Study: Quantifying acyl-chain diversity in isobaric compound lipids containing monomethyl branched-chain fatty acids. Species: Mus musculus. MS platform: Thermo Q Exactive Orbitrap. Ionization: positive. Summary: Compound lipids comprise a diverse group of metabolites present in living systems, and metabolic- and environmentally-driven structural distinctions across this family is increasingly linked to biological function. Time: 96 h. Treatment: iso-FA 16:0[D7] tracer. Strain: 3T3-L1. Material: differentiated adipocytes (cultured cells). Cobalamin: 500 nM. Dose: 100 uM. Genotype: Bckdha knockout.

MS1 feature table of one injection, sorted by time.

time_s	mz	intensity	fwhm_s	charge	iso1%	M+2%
1492	495.4398	2.8e6	8	1	37	-
1492	578.5215	1.1e6	3	-	-	-
1493	838.7821	3.4e6	8	1	58	52
1493	815.6537	1.4e6	10	-	-	-
1493	833.7382	1.3e6	7	-	-	-
1493	1576.3656	1.2e6	5	1	139	72
1493	934.7809	1.2e6	5	-	-	-
1493	773.6640	9.5e5	8	-	-	-
1493	861.8454	9.1e5	8	-	-	-
1494	942.8479	1.4e6	13	1	91	-
1494	825.7740	1.3e6	8	-	-	-
1494	552.5060	1.3e6	6	-	-	-
1494	774.6672	9.1e5	4	-	-	-
1494	848.8422	7.3e5	14	-	-	-
1495	792.7077	3.0e6	6	-	-	-
1495	573.4872	1.4e6	9	1	44	-
1495	928.8316	1.1e6	7	-	-	-
1495	766.6922	9.8e5	6	-	-	-
1495	806.7205	9.1e5	6	-	-	-
1495	790.6930	7.3e5	5	-	-	-
1495	1680.4261	4.7e5	5	-	-	-
1495	565.5661	3.2e5	9	-	-	-
1496	908.7678	3.6e6	7	1	70	-
1496	897.8588	1.3e6	11	1	81	-
1496	868.6854	8.7e5	9	-	-	-
1496	634.4512	3.0e5	11	-	-	-
1497	570.5461	7.8e5	8	-	-	-
1497	776.7126	6.0e5	9	-	-	-
1497	957.8637	5.4e5	12	-	-	-
1497	987.9077	3.4e5	4	-	-	-
1497	871.8435	2.6e6	9	1	52	-
1497	899.8737	2.1e6	8	1	60	23
1497	869.8264	1.7e6	10	1	59	-
1497	925.8913	1.0e6	7	1	53	-
1497	883.8454	7.9e5	9	-	-	-
1497	1650.4641	7.6e5	11	1	43	-
1497	419.3148	7.1e5	30	1	37	-
1497	924.7426	4.1e5	3	-	-	-
1497	924.8778	3.1e5	8	-	-	-
1498	544.5312	1.1e6	7	-	-	-
1498	519.4402	5.3e5	9	-	-	-
1498	451.3605	5.3e5	19	-	-	-
1498	542.5155	4.9e5	8	-	-	-
1498	836.7145	4.2e5	5	1	61	-
1498	1642.4126	3.3e5	8	1	104	-
1499	814.7756	2.5e6	8	-	-	-
1499	857.8284	1.7e6	9	1	78	-
1499	1649.4582	4.3e5	8	-	-	-
1499	888.9512	3.8e5	6	-	-	-
1499	859.9158	3.4e5	5	-	-	-
1499	901.9635	3.2e5	7	-	-	-
1500	479.3917	2.5e6	25	1	19	-
1500	816.8632	1.3e6	7	-	-	-
1500	873.9300	4.6e5	6	-	-	-
1500	816.7065	4.0e5	4	-	-	-
1500	963.9051	3.3e5	7	-	-	-
1501	948.8004	3.4e6	8	1	74	35
1501	949.8892	5.5e5	7	1	63	-
1501	937.8909	3.3e5	7	-	-	-
1502	859.8441	2.3e6	7	1	59	-
1502	845.8259	1.7e6	9	-	-	-
1502	873.8581	1.4e6	7	1	59	23
1502	788.7598	1.2e6	7	-	-	-
1502	558.5469	9.7e5	5	-	-	-
1502	516.4999	9.1e5	9	1	39	-
1502	832.8156	7.9e5	6	-	-	-
1502	953.7564	5.0e5	7	1	74	-
1502	909.8582	4.9e5	8	-	-	-
1502	261.1479	4.6e5	22	-	-	-
1502	804.7817	3.6e5	5	-	-	-
1502	893.6976	3.4e5	9	-	-	-
1503	436.3413	3.0e6	14	1	30	-
1503	413.2656	1.2e6	9	1	28	-
1503	921.8594	3.4e5	8	-	-	-
1503	913.9616	2.9e5	3	-	-	-
1503	865.7243	3.5e6	7	1	57	19
1503	492.4040	3.4e6	23	1	35	7
1503	867.8131	3.2e6	19	1	65	-
1503	927.7394	2.3e6	6	1	63	-
1503	450.3570	1.6e6	13	-	-	-
1503	944.8614	1.2e6	7	1	59	26
1503	842.8767	6.4e5	5	-	-	-
1503	881.6989	5.7e5	6	1	49	-
1503	992.8602	4.1e5	6	1	93	-
1503	978.8483	3.6e5	5	-	-	-
1503	534.4510	3.5e5	17	-	-	-
1504	589.5179	3.9e5	10	-	-	-
1505	854.7589	4.7e5	7	-	-	-
1505	590.4255	3.8e5	14	-	-	-
1506	901.7256	2.5e6	8	1	75	-
1506	919.8510	2.1e6	8	1	26	-
1506	804.7430	1.2e6	8	1	63	-
1506	561.4870	1.2e6	8	1	57	-
1506	1658.5204	9.9e5	8	1	151	56
1506	855.6826	9.7e5	11	-	-	-
1506	533.4922	9.5e5	8	1	46	-
1506	936.8000	8.2e5	12	-	-	-
1506	966.8482	5.2e5	5	-	-	-
1506	927.8145	4.9e5	9	-	-	-
1506	980.8607	4.8e5	6	1	55	-
1506	316.2112	2.9e5	18	-	-	-
1508	1660.6111	2.7e6	6	1	100	70
1508	857.7708	2.2e6	8	1	59	24
1508	903.7393	2.1e6	8	1	55	-
1508	563.5027	1.9e6	15	1	50	-
1508	209.2089	6.7e5	8	-	-	-
1508	954.8449	4.0e5	5	-	-	-
1509	850.8561	3.2e6	8	1	58	-
1509	683.5986	1.2e6	8	-	-	-
1509	1655.6480	8.3e5	4	1	101	-
1509	937.8041	5.6e5	8	-	-	-
1509	968.8611	5.1e5	9	1	64	-
1509	893.8363	2.9e6	7	1	41	-
1509	700.6255	1.6e6	8	1	60	-
1509	834.8217	1.5e6	8	-	-	-
1509	1632.5014	1.3e6	5	1	108	57
1509	877.8723	1.3e6	7	-	-	-
1509	919.9266	8.8e5	8	-	-	-
1509	876.8690	8.7e5	5	-	-	-
1509	824.8426	5.9e5	5	1	68	-
1509	975.9074	5.4e5	8	-	-	-
1509	820.8191	5.0e5	7	-	-	-
1509	955.8495	4.4e5	15	-	-	-
1509	1607.4890	4.2e5	5	-	-	-
1509	982.8745	3.7e5	6	-	-	-
1509	209.4598	3.4e5	8	-	-	-
1509	947.9538	3.1e5	4	-	-	-
1510	535.4714	3.5e6	8	1	34	-
1510	910.7844	2.8e6	9	1	69	-
1510	865.8068	2.5e6	7	-	-	-
1510	852.8699	2.4e6	6	1	40	16
1510	537.4875	1.7e6	7	1	34	-
1510	778.7265	1.4e6	11	-	-	-
1510	537.5591	1.3e6	7	-	-	-
1510	878.7571	1.0e6	9	1	65	-
1510	891.8958	9.7e5	8	-	-	-
1510	1634.5967	6.7e5	3	1	142	-
1510	829.6690	6.1e5	8	1	68	-
1510	831.7577	5.2e5	3	-	-	-
1510	935.8730	4.6e5	4	-	-	-
1510	913.7996	3.9e5	17	-	-	-
1511	877.7231	3.2e6	5	-	-	-
1511	956.8628	7.9e5	23	1	96	-
1511	564.5827	4.5e5	7	-	-	-
1512	890.8863	8.4e5	7	-	-	-
1512	914.8156	6.9e5	4	-	-	-
1512	961.8899	4.2e5	5	-	-	-
1513	509.4559	1.9e6	8	1	37	-
1513	861.8484	1.6e6	8	-	-	-
1513	866.8131	1.2e6	8	-	-	-
1513	839.7908	1.1e6	9	-	-	-
1513	551.5028	1.1e6	5	-	-	-
1513	787.6779	8.1e5	5	1	55	-
1513	918.9192	7.4e5	9	-	-	-
1513	825.7715	6.7e5	8	-	-	-
1513	507.4767	6.5e5	12	-	-	-
1513	889.8737	5.0e5	8	-	-	-
1514	852.8004	1.7e6	7	-	-	-
1514	1679.5770	9.3e5	4	1	162	72
1514	946.9495	5.2e5	5	-	-	-
1514	634.4511	4.8e5	6	-	-	-
1514	876.7424	3.6e6	6	1	46	-
1515	838.7808	2.4e6	16	-	-	-
1515	950.8161	1.7e6	8	1	67	41
1515	856.7049	1.2e6	4	-	-	-
1515	535.5075	4.5e5	7	-	-	-
1516	896.8400	1.9e6	5	-	-	-
1516	213.9518	1.0e6	8	-	-	-
1516	214.2027	6.1e5	7	-	-	-
1517	895.8438	1.2e6	8	-	-	-
1517	542.5517	4.2e5	8	-	-	-
1518	887.8189	2.7e6	7	1	85	-
1518	859.7625	6.9e5	14	-	-	-
1519	850.7280	3.5e6	8	1	58	26
1519	830.7342	3.5e6	7	-	-	-
1519	1641.5636	3.2e6	6	1	106	59
1519	812.7696	2.4e6	8	1	54	-
1519	551.4937	2.0e6	7	-	-	-
1519	207.4480	1.6e6	8	-	-	-
1519	1667.5754	1.4e6	7	1	120	-
1519	555.5243	8.4e5	9	-	-	-
1519	207.6989	7.3e5	8	-	-	-
1519	207.5757	4.6e5	5	-	-	-
1520	929.7571	9.9e5	12	-	-	-
1520	320.3167	8.5e5	11	-	-	-
1522	903.7418	1.8e6	8	1	65	-
1522	817.7997	1.7e6	6	1	46	-
1522	1620.5031	1.6e6	3	-	-	-
1522	1616.5486	9.3e5	4	-	-	-
1523	860.8409	2.9e6	8	-	-	-
1523	1691.5010	1.3e6	5	1	129	-
1523	407.2554	6.8e5	35	-	-	-
1524	895.7139	1.5e6	5	-	-	-
1524	846.8322	1.5e6	5	-	-	-
1525	794.7227	3.7e6	4	-	-	-
1525	916.8313	3.5e6	8	1	69	-
1525	1665.4890	1.5e6	4	1	106	-
1525	915.8138	7.7e5	7	-	-	-
1525	218.6948	5.8e5	5	-	-	-
1525	218.9455	3.3e5	4	-	-	-
